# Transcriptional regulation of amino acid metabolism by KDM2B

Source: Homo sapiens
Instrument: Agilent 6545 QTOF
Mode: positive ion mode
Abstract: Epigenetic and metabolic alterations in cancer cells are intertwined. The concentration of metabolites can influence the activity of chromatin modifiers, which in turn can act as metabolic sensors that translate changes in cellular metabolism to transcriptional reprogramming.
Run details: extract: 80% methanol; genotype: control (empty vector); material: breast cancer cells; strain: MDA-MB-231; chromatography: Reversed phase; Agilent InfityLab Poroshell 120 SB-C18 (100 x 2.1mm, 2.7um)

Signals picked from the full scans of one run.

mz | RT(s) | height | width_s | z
542.6788 | 71 | 3.6e5 | 3 | -
366.8048 | 71 | 3.4e5 | 3 | -
760.5112 | 71 | 3.4e5 | 2 | -
698.5840 | 71 | 3.2e5 | 3 | -
670.5628 | 71 | 3.1e5 | 3 | -
484.7203 | 71 | 3.1e5 | 2 | -
540.6802 | 71 | 3.0e5 | 3 | -
748.5118 | 71 | 3.0e5 | 3 | -
519.8269 | 71 | 2.5e5 | 3 | -
204.9222 | 71 | 2.4e5 | 3 | -
172.8514 | 71 | 2.4e5 | 3 | -
746.5108 | 71 | 2.1e5 | 3 | -
852.4732 | 71 | 2.0e5 | 3 | -
228.8124 | 71 | 2.0e5 | 3 | -
96.0423 | 71 | 1.8e5 | 3 | -
724.4835 | 71 | 1.8e5 | 4 | -
924.3742 | 71 | 1.7e5 | 3 | -
548.6105 | 72 | 1.5e6 | 5 | -
338.0493 | 72 | 1.3e6 | 3 | -
546.6115 | 72 | 1.2e6 | 4 | -
782.4399 | 72 | 1.2e6 | 4 | -
271.0395 | 72 | 9.4e5 | 3 | -
780.4445 | 72 | 9.2e5 | 4 | -
225.0341 | 72 | 9.0e5 | 4 | -
328.9976 | 72 | 8.1e5 | 3 | -
364.9151 | 72 | 7.9e5 | 4 | -
316.9858 | 72 | 7.2e5 | 3 | -
178.0581 | 72 | 6.6e5 | 3 | -
124.0368 | 72 | 6.4e5 | 3 | -
570.6389 | 72 | 5.8e5 | 4 | -
197.1003 | 72 | 5.4e5 | 3 | -
612.6050 | 72 | 5.2e5 | 5 | -
424.8708 | 72 | 5.0e5 | 3 | -
401.9127 | 72 | 4.9e5 | 3 | -
422.8739 | 72 | 4.7e5 | 3 | -
182.9018 | 72 | 4.4e5 | 5 | -
98.0214 | 72 | 4.0e5 | 3 | -
441.2968 | 72 | 3.7e5 | 3 | -
323.9691 | 72 | 2.9e5 | 3 | -
858.4172 | 72 | 2.2e5 | 5 | -
